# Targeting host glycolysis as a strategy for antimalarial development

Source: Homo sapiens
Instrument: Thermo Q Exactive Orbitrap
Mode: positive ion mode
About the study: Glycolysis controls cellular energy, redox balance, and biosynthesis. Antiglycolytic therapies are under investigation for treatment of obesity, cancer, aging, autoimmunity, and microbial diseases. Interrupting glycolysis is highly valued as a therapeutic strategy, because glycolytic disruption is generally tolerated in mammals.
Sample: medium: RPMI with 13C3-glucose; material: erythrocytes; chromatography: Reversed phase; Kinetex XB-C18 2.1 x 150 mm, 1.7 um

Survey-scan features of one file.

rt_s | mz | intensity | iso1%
11 | 122.060 | 2.3e5 | -
12 | 79.022 | 9.0e7 | -
17 | 81.018 | 4.0e6 | -
17 | 220.118 | 3.3e5 | -
18 | 79.022 | 7.5e7 | -
19 | 79.022 | 8.1e7 | -
23 | 79.019 | 1.1e6 | -
24 | 74.061 | 1.3e7 | -
24 | 122.060 | 2.6e5 | -
26 | 81.018 | 4.1e6 | -
26 | 79.022 | 8.3e7 | -
26 | 100.076 | 8.5e6 | -
27 | 74.061 | 1.4e7 | -
29 | 79.024 | 5.2e5 | -
30 | 122.060 | 2.5e5 | -
30 | 74.061 | 1.5e7 | -
30 | 79.019 | 1.4e6 | -
32 | 79.019 | 1.3e6 | -
41 | 79.022 | 7.9e7 | -
41 | 74.061 | 1.4e7 | -
41 | 81.018 | 3.8e6 | -
41 | 135.945 | 2.3e5 | -
43 | 122.060 | 2.5e5 | -
44 | 79.022 | 6.6e7 | -
44 | 100.076 | 8.1e6 | -
44 | 239.162 | 4.0e5 | -
47 | 122.547 | 3.0e5 | -
48 | 122.060 | 2.5e5 | -
50 | 79.022 | 6.8e7 | -
50 | 100.076 | 8.4e6 | -
52 | 149.023 | 6.0e6 | -
52 | 79.019 | 1.6e6 | -
53 | 74.061 | 1.5e7 | -
53 | 135.102 | 1.3e6 | -
53 | 99.081 | 7.2e5 | -
53 | 116.972 | 2.4e5 | -
53 | 303.058 | 2.2e5 | -
54 | 79.024 | 5.0e5 | -
54 | 122.060 | 2.3e5 | -
56 | 79.022 | 6.9e7 | -
